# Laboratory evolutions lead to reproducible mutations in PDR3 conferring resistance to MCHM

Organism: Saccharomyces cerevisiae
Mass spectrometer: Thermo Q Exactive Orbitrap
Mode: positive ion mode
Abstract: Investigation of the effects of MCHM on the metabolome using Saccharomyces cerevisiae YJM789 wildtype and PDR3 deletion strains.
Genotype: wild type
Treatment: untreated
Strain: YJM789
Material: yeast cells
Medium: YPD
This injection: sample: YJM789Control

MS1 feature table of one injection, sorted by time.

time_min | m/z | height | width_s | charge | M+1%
1.11 | 254.077 | 6.7e5 | 5 | - | -
1.11 | 90.507 | 4.7e5 | 26 | - | -
1.11 | 228.008 | 2.8e5 | 26 | - | -
1.11 | 145.109 | 2.8e5 | 13 | - | -
1.11 | 237.087 | 2.7e5 | 5 | - | -
1.11 | 289.154 | 1.3e5 | 34 | - | -
1.11 | 532.291 | 1.2e5 | 9 | - | -
1.11 | 297.241 | 1.2e5 | 10 | - | -
1.11 | 275.110 | 1.2e5 | 6 | - | -
1.11 | 174.957 | 1.1e5 | 25 | - | -
1.11 | 79.030 | 1.1e5 | 59 | - | -
1.11 | 306.264 | 9.0e4 | 6 | - | -
1.11 | 181.134 | 7.7e4 | 6 | - | -
1.12 | 132.531 | 1.6e6 | 30 | - | -
1.12 | 377.145 | 1.1e6 | 5 | 1 | 19
1.12 | 186.981 | 7.2e5 | 25 | - | -
1.12 | 132.035 | 4.4e5 | 21 | - | -
1.12 | 158.040 | 3.7e5 | 11 | - | -
1.12 | 183.092 | 3.2e5 | 8 | - | -
1.12 | 230.114 | 2.7e5 | 3 | - | -
1.12 | 399.127 | 2.3e5 | 3 | - | -
1.12 | 118.072 | 1.7e5 | 7 | - | -
1.12 | 174.113 | 1.7e5 | 11 | - | -
1.12 | 172.976 | 1.5e5 | 18 | - | -
1.12 | 711.392 | 1.5e5 | 21 | - | -
1.12 | 245.100 | 1.4e5 | 35 | - | -
1.12 | 182.022 | 1.2e5 | 6 | - | -
1.12 | 329.157 | 1.2e5 | 4 | - | -
1.12 | 311.220 | 1.2e5 | 20 | - | -
1.12 | 140.996 | 1.1e5 | 6 | - | -
1.12 | 369.225 | 1.1e5 | 60 | - | -
1.12 | 141.091 | 1.1e5 | 24 | - | -
1.12 | 188.958 | 1.0e5 | 4 | - | -
1.12 | 155.107 | 9.8e4 | 22 | - | -
1.12 | 231.084 | 9.6e4 | 9 | - | -
1.13 | 298.115 | 5.6e5 | 3 | - | -
1.13 | 181.015 | 2.8e5 | 24 | - | -
1.13 | 230.077 | 2.7e5 | 3 | - | -
1.13 | 133.530 | 2.5e5 | 14 | - | -
1.13 | 118.078 | 2.1e5 | 11 | - | -
1.13 | 83.057 | 2.1e5 | 25 | - | -
1.13 | 91.055 | 2.1e5 | 6 | - | -
1.13 | 64.018 | 2.0e5 | 12 | - | -
1.13 | 289.126 | 1.6e5 | 14 | - | -
1.13 | 252.007 | 1.5e5 | 9 | - | -
1.13 | 175.955 | 1.4e5 | 25 | - | -
1.13 | 218.108 | 1.4e5 | 56 | - | -
1.13 | 103.070 | 1.4e5 | 41 | - | -
1.13 | 207.159 | 1.3e5 | 31 | - | -
1.13 | 83.072 | 1.2e5 | 18 | - | -
1.13 | 330.337 | 1.2e5 | 16 | - | -
1.15 | 100.012 | 5.8e5 | 26 | - | -
1.15 | 91.006 | 5.4e5 | 27 | - | -
1.15 | 111.522 | 3.8e5 | 17 | - | -
1.15 | 300.290 | 1.5e5 | 17 | - | -
1.15 | 272.259 | 1.3e5 | 15 | - | -
1.15 | 376.233 | 1.0e5 | 6 | - | -
1.15 | 183.010 | 8.8e4 | 6 | - | -
1.16 | 118.092 | 6.4e5 | 11 | - | -
1.16 | 219.207 | 6.3e5 | 11 | - | -
1.16 | 118.068 | 5.4e5 | 10 | - | -
1.16 | 118.106 | 4.4e5 | 10 | - | -
1.16 | 138.085 | 3.1e5 | 7 | - | -
1.16 | 273.121 | 1.9e5 | 10 | - | -
1.16 | 91.505 | 1.9e5 | 26 | - | -
1.16 | 269.186 | 1.8e5 | 17 | - | -
1.16 | 118.049 | 1.6e5 | 9 | - | -
1.16 | 279.192 | 1.5e5 | 3 | - | -
1.16 | 311.147 | 1.4e5 | 10 | - | -
1.16 | 261.110 | 1.4e5 | 10 | - | -
1.16 | 202.082 | 1.4e5 | 4 | - | -
1.16 | 323.091 | 1.3e5 | 6 | - | -
1.16 | 326.378 | 1.2e5 | 17 | - | -
1.16 | 230.169 | 1.1e5 | 6 | - | -
1.16 | 244.206 | 1.0e5 | 9 | - | -
1.16 | 124.040 | 1.0e5 | 15 | - | -
1.16 | 207.018 | 9.0e4 | 10 | - | -
1.16 | 540.447 | 8.1e4 | 10 | - | -
1.17 | 258.109 | 1.4e6 | 4 | - | -
1.17 | 264.108 | 7.0e5 | 4 | - | -
1.17 | 314.085 | 5.3e5 | 5 | - | -
1.17 | 285.083 | 4.5e5 | 3 | - | -
1.17 | 277.086 | 2.5e5 | 5 | - | -
1.17 | 280.091 | 2.2e5 | 3 | - | -
1.17 | 191.176 | 1.6e5 | 10 | - | -
1.17 | 244.117 | 1.4e5 | 4 | - | -
1.17 | 89.072 | 1.2e5 | 15 | - | -
1.17 | 165.983 | 1.2e5 | 9 | - | -
1.19 | 244.093 | 6.2e5 | 7 | - | -
1.19 | 245.077 | 5.6e5 | 3 | - | -
1.19 | 138.078 | 2.5e5 | 22 | - | -
1.19 | 256.082 | 2.2e5 | 7 | - | -
1.19 | 336.067 | 2.0e5 | 6 | - | -
1.19 | 116.082 | 1.5e5 | 28 | - | -
1.19 | 134.118 | 1.4e5 | 18 | - | -
1.19 | 201.984 | 1.4e5 | 6 | - | -
1.19 | 158.191 | 1.2e5 | 9 | - | -
1.20 | 83.064 | 6.5e5 | 4 | - | -
1.20 | 216.981 | 3.7e5 | 27 | - | -
1.20 | 211.144 | 2.6e5 | 10 | - | -
1.20 | 117.139 | 1.7e5 | 18 | - | -
1.20 | 102.132 | 1.2e5 | 8 | - | -
1.20 | 262.180 | 1.1e5 | 19 | - | -
1.20 | 140.986 | 9.7e4 | 10 | - | -
1.21 | 138.086 | 4.5e5 | 9 | - | -
1.21 | 176.128 | 2.6e5 | 6 | - | -
1.21 | 156.113 | 2.5e5 | 6 | - | -
1.21 | 302.306 | 1.9e5 | 19 | - | -
1.21 | 743.108 | 1.2e5 | 9 | - | -
1.21 | 217.980 | 1.0e5 | 17 | - | -
1.23 | 263.139 | 1.4e6 | 6 | 1 | 14
1.23 | 384.115 | 1.2e6 | 3 | - | -
1.23 | 456.209 | 2.1e5 | 3 | - | -
1.23 | 131.163 | 1.3e5 | 17 | - | -
1.24 | 175.087 | 8.7e5 | 11 | - | -
1.24 | 182.082 | 5.6e5 | 7 | - | -
1.24 | 125.071 | 4.3e5 | 10 | - | -
1.24 | 216.098 | 3.7e5 | 3 | - | -
1.24 | 198.160 | 2.2e5 | 13 | - | -
1.24 | 132.066 | 1.9e5 | 34 | - | -
1.24 | 385.272 | 1.9e5 | 8 | - | -
1.24 | 321.131 | 1.7e5 | 28 | - | -
1.24 | 150.128 | 1.7e5 | 18 | - | -
1.24 | 344.316 | 1.6e5 | 17 | - | -
1.24 | 61.049 | 1.6e5 | 12 | - | -
1.24 | 112.051 | 1.4e5 | 55 | - | -
1.24 | 318.279 | 1.3e5 | 10 | - | -
1.24 | 409.183 | 1.2e5 | 10 | - | -
1.24 | 388.394 | 1.2e5 | 9 | - | -
1.24 | 338.342 | 1.2e5 | 6 | - | -
1.24 | 375.345 | 1.2e5 | 11 | - | -
1.24 | 122.072 | 1.2e5 | 9 | - | -
1.24 | 191.978 | 1.1e5 | 10 | - | -
1.24 | 228.232 | 1.0e5 | 8 | - | -
1.24 | 164.107 | 9.8e4 | 7 | - | -
1.24 | 197.129 | 9.4e4 | 10 | - | -
1.24 | 244.227 | 8.5e4 | 4 | - | -
1.25 | 118.066 | 1.4e6 | 6 | 1 | 10
1.25 | 93.071 | 9.0e5 | 6 | - | -
1.25 | 103.055 | 6.5e5 | 6 | - | -
1.25 | 91.055 | 4.5e5 | 7 | - | -
1.25 | 552.296 | 3.4e5 | 8 | 1 | 38
1.25 | 139.089 | 3.4e5 | 6 | - | -
1.25 | 77.039 | 3.0e5 | 6 | - | -
1.25 | 139.098 | 3.0e5 | 18 | - | -
1.25 | 391.284 | 2.5e5 | 20 | - | -
1.25 | 252.109 | 2.5e5 | 3 | - | -
1.25 | 401.266 | 2.3e5 | 21 | - | -
1.25 | 404.256 | 2.2e5 | 6 | - | -
1.25 | 289.163 | 2.1e5 | 24 | - | -
1.25 | 456.368 | 1.8e5 | 9 | - | -
1.25 | 123.056 | 1.6e5 | 25 | - | -
1.25 | 469.204 | 1.5e5 | 8 | - | -
1.25 | 135.092 | 9.9e4 | 6 | - | -
1.25 | 65.039 | 8.4e4 | 4 | - | -
1.25 | 165.103 | 7.8e4 | 8 | - | -
1.27 | 179.118 | 5.6e5 | 7 | - | -
1.27 | 144.081 | 4.7e5 | 8 | - | -
1.27 | 74.072 | 3.9e5 | 9 | - | -
1.27 | 150.078 | 3.8e5 | 4 | - | -
1.27 | 130.092 | 1.8e5 | 6 | - | -
1.27 | 212.103 | 1.3e5 | 5 | - | -
1.27 | 157.109 | 1.3e5 | 18 | - | -
1.27 | 86.061 | 1.2e5 | 25 | - | -
1.27 | 256.264 | 1.1e5 | 21 | - | -
1.27 | 115.087 | 1.1e5 | 9 | - | -
1.27 | 244.191 | 8.2e4 | 8 | - | -
1.28 | 185.984 | 1.6e6 | 20 | - | -
1.28 | 274.103 | 1.2e6 | 3 | - | -
1.28 | 84.058 | 9.2e5 | 9 | - | -
1.28 | 340.261 | 7.9e5 | 18 | - | -
1.28 | 279.171 | 7.4e5 | 5 | - | -
1.28 | 302.099 | 4.8e5 | 4 | - | -
1.28 | 145.108 | 4.4e5 | 11 | - | -
1.28 | 90.977 | 4.3e5 | 17 | - | -
1.28 | 121.062 | 3.9e5 | 7 | - | -
1.28 | 227.010 | 3.7e5 | 20 | - | -
1.28 | 106.951 | 2.2e5 | 20 | - | -
1.28 | 132.003 | 1.8e5 | 39 | - | -
1.28 | 75.094 | 1.6e5 | 13 | - | -
1.28 | 360.290 | 1.5e5 | 71 | - | -
1.28 | 116.144 | 1.5e5 | 14 | - | -
1.28 | 235.170 | 1.5e5 | 5 | - | -
1.28 | 156.139 | 1.2e5 | 4 | - | -
1.28 | 157.989 | 9.7e4 | 9 | - | -
1.28 | 146.154 | 9.5e4 | 6 | - | -
1.29 | 470.225 | 1.4e6 | 4 | - | -
1.29 | 126.055 | 1.1e6 | 4 | - | -
1.29 | 131.095 | 5.4e5 | 6 | - | -
1.29 | 255.170 | 2.5e5 | 13 | - | -
1.29 | 544.302 | 2.0e5 | 4 | - | -
1.29 | 305.137 | 1.7e5 | 16 | - | -
1.29 | 199.108 | 1.2e5 | 5 | - | -
1.29 | 185.165 | 1.1e5 | 5 | - | -
1.29 | 239.176 | 1.0e5 | 7 | - | -
1.29 | 436.400 | 1.0e5 | 4 | - | -
1.29 | 358.368 | 9.0e4 | 7 | - | -
1.29 | 152.107 | 8.9e4 | 7 | - | -
1.31 | 100.113 | 1.9e6 | 13 | 1 | 7
1.31 | 75.101 | 1.7e6 | 6 | - | -
